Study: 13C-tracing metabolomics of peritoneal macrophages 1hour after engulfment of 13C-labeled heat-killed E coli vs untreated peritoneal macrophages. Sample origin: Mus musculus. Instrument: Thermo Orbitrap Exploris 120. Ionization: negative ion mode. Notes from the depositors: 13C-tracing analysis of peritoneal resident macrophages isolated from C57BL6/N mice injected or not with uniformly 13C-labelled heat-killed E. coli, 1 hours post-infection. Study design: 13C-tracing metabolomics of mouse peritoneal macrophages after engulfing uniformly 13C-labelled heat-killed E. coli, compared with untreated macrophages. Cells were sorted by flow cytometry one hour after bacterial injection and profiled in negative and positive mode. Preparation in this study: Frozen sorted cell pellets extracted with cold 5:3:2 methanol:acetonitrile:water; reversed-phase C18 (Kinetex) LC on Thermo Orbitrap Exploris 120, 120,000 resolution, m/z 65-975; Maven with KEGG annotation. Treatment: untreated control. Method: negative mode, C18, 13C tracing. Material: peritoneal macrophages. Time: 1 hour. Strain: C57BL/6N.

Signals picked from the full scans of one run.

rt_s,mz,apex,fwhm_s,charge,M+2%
190,270.252,1.3e5,3,-,-
190,353.306,1.3e5,2,-,-
190,840.576,1.2e5,4,-,-
190,674.485,1.1e5,2,-,-
190,445.336,1.1e5,8,-,-
190,267.233,1.1e5,3,-,-
190,339.290,1.1e5,2,-,-
190,137.987,1.0e5,5,-,-
190,542.300,9.7e4,2,-,-
190,287.150,8.6e4,2,-,-
190,329.124,8.5e4,3,-,-
190,365.343,4.2e5,4,1,-
190,377.299,1.1e5,4,-,-
190,460.355,1.0e5,3,-,-
190,713.496,9.1e4,3,-,-
190,285.134,8.4e4,2,-,-
191,332.174,2.0e5,9,-,-
191,703.600,1.9e5,5,-,-
191,804.576,1.1e5,16,-,-
191,746.562,9.0e4,4,-,-
191,307.264,3.0e5,2,-,-
191,501.398,1.3e5,9,-,-
191,344.175,1.1e5,6,-,-
191,389.338,1.1e5,4,-,-
191,327.164,1.1e5,1,-,-
191,199.134,1.1e5,2,-,-
191,315.254,9.3e4,2,-,-
191,245.067,8.2e4,5,-,-
191,699.497,1.3e5,9,-,-
191,125.061,1.1e5,10,-,-
191,295.095,8.2e4,6,-,-
192,371.138,8.9e4,2,-,-
192,389.331,2.4e5,16,-,-
192,779.572,8.9e4,6,-,-
192,687.579,8.4e4,3,-,-
192,83.025,8.2e5,1,-,-
192,82.281,1.3e5,5,-,-
192,134.047,8.8e4,2,-,-
192,283.137,8.7e4,5,-,-
192,249.078,1.4e5,6,-,-
192,329.161,1.1e5,11,-,-
192,558.402,8.9e4,8,-,-
192,147.019,8.2e4,2,-,-
193,183.066,1.0e5,8,-,-
193,294.183,9.9e4,7,-,-
193,473.367,8.8e4,6,-,-
193,433.332,3.3e5,2,1,-
193,796.547,9.4e4,4,-,-
193,240.081,8.4e4,5,-,-
193,217.108,1.5e5,9,-,-
193,597.350,1.1e5,22,-,-
193,523.377,9.7e4,7,-,-
193,489.362,9.4e4,11,-,-
194,367.269,3.0e5,18,-,-
194,367.216,1.6e5,9,-,-
194,645.131,9.9e4,1,-,-
194,752.558,9.6e4,8,-,-
194,840.575,8.4e4,2,-,-
194,611.330,8.2e4,2,-,-
194,705.571,3.7e5,29,-,-
194,721.502,3.1e5,6,-,-
194,793.580,1.6e5,12,-,-
194,313.079,1.6e5,2,-,-
194,788.523,1.3e5,12,-,-
194,192.083,1.2e5,4,-,-
194,160.070,9.7e4,2,-,-
194,140.986,9.3e4,5,-,-
194,460.355,9.2e4,7,-,-
194,271.228,8.8e4,6,-,-
194,311.157,8.2e4,8,-,-
194,599.544,4.0e5,3,1,-
194,389.288,1.5e5,2,-,-
194,459.327,1.1e5,2,-,-
194,765.507,9.7e4,4,-,-
194,612.385,9.4e4,10,-,-
194,453.395,2.0e5,4,1,-
194,355.286,1.0e5,3,-,-
194,641.572,9.5e4,1,-,-
195,816.576,1.6e5,27,-,-
195,411.348,8.5e4,5,-,-
195,297.280,2.3e5,2,-,-
195,79.957,1.2e5,4,-,-
195,365.237,1.1e5,2,-,-
195,669.458,9.0e4,2,-,-
195,369.267,9.3e4,5,-,-
195,450.297,8.9e4,7,-,-
195,213.186,8.5e4,6,-,-
195,255.229,8.3e4,2,-,-
196,443.260,1.2e5,5,-,-
196,212.979,1.1e5,18,-,-
196,429.213,1.0e5,8,-,-
196,287.150,9.2e4,7,-,-
196,161.046,8.6e4,2,-,-
196,152.002,8.6e4,10,-,-
196,155.866,1.0e5,8,-,-
196,203.056,8.8e4,2,-,-
196,174.049,8.7e4,3,-,-
196,596.526,8.6e4,4,-,-
196,249.078,1.2e5,6,-,-
196,185.046,1.0e5,4,-,-
196,345.156,8.4e4,4,-,-
196,379.153,8.2e4,5,-,-
196,112.999,1.1e5,12,-,-
196,363.327,1.0e5,2,-,-
196,187.134,9.5e4,4,-,-
196,271.192,9.1e4,4,-,-
197,487.419,1.0e5,8,-,-
197,269.103,9.7e4,2,-,-
197,199.134,8.8e4,4,-,-
197,393.313,9.5e4,4,-,-
197,140.986,8.3e4,2,-,-
198,323.127,8.9e4,4,-,-
198,95.976,8.4e4,6,-,-
198,97.328,1.8e5,4,-,-
198,389.288,1.4e5,2,-,-
198,347.094,1.1e5,11,-,-
198,137.987,9.5e4,2,-,-
198,717.527,9.2e4,4,-,-
198,505.375,8.6e4,4,-,-
198,365.252,8.5e4,2,-,-
198,820.599,9.7e4,5,-,-
199,393.278,6.2e5,2,1,27
199,307.195,1.6e5,32,-,-
199,113.989,1.5e5,32,-,-
199,126.905,1.2e5,5,-,-
199,417.322,8.2e5,2,1,-
199,185.046,9.3e4,4,-,-
199,842.591,9.0e4,5,-,-
199,367.271,2.4e5,4,-,-
199,468.290,1.1e5,12,-,-
199,240.081,1.0e5,23,-,-
200,713.496,1.0e5,14,-,-
200,173.118,1.1e5,6,-,-
200,130.957,1.1e5,8,-,-
200,309.111,9.3e4,3,-,-
200,83.050,8.9e4,3,-,-
200,390.329,8.7e4,3,-,-
200,111.045,8.5e4,3,-,-
200,599.544,7.8e5,2,1,-
200,365.237,2.8e5,2,-,-
200,743.641,1.4e5,1,-,-
200,451.325,1.1e5,18,-,-
200,235.137,9.8e4,12,-,-
201,431.356,1.2e5,1,-,-
201,585.360,1.1e5,15,-,-
201,135.042,1.1e5,22,-,-
201,706.572,1.1e5,4,-,-
201,295.137,1.1e5,12,-,-
201,293.080,1.0e5,8,-,-
201,786.508,8.9e4,13,-,-
201,317.161,9.8e4,6,-,-
201,399.179,9.2e4,1,-,-
201,542.301,9.0e4,2,-,-
201,155.071,1.4e5,5,-,-
201,365.280,1.1e5,9,-,-
201,443.260,8.9e4,8,-,-
201,138.971,8.6e4,4,-,-
201,159.943,8.5e4,12,-,-
201,539.326,8.3e4,12,-,-
201,724.525,1.7e5,6,-,-
201,79.957,1.3e5,4,-,-
201,369.267,1.1e5,12,-,-
201,294.183,1.0e5,6,-,-
201,306.197,8.9e4,9,-,-
201,389.335,8.8e4,3,-,-
201,325.167,8.6e4,2,-,-
201,285.134,8.1e4,2,-,-
202,342.199,1.0e5,9,-,-
202,789.507,9.1e4,5,-,-
202,117.933,8.9e4,2,-,-
202,185.155,8.8e4,6,-,-
202,445.336,8.8e4,14,-,-
202,100.934,8.7e4,3,-,-
202,97.328,1.5e5,1,-,-
202,547.422,1.4e5,31,-,-
202,411.179,1.0e5,3,-,-
202,271.228,9.7e4,5,-,-
202,283.119,8.6e4,6,-,-
202,407.266,1.4e5,8,-,-
202,512.290,1.0e5,13,-,-
202,365.280,9.3e4,11,-,-
202,647.466,9.2e4,2,-,-
202,872.694,8.7e4,4,-,-
203,523.378,1.5e5,2,-,-
203,202.970,1.4e5,39,-,-
203,687.578,9.0e4,4,-,-
203,79.957,8.3e4,2,-,-
203,682.591,8.3e4,2,-,-
203,459.327,2.4e5,2,1,-
203,495.304,1.7e5,3,1,-
203,790.559,1.0e5,3,-,-
203,135.945,9.0e4,4,-,-
203,182.010,8.5e4,2,-,-
203,239.060,8.3e4,6,-,-
204,295.264,5.2e5,2,1,-
204,612.385,8.9e4,7,-,-
204,423.179,8.8e4,3,-,-
204,125.061,8.4e4,5,-,-
204,611.329,8.3e4,4,-,-
204,130.059,8.1e4,4,-,-
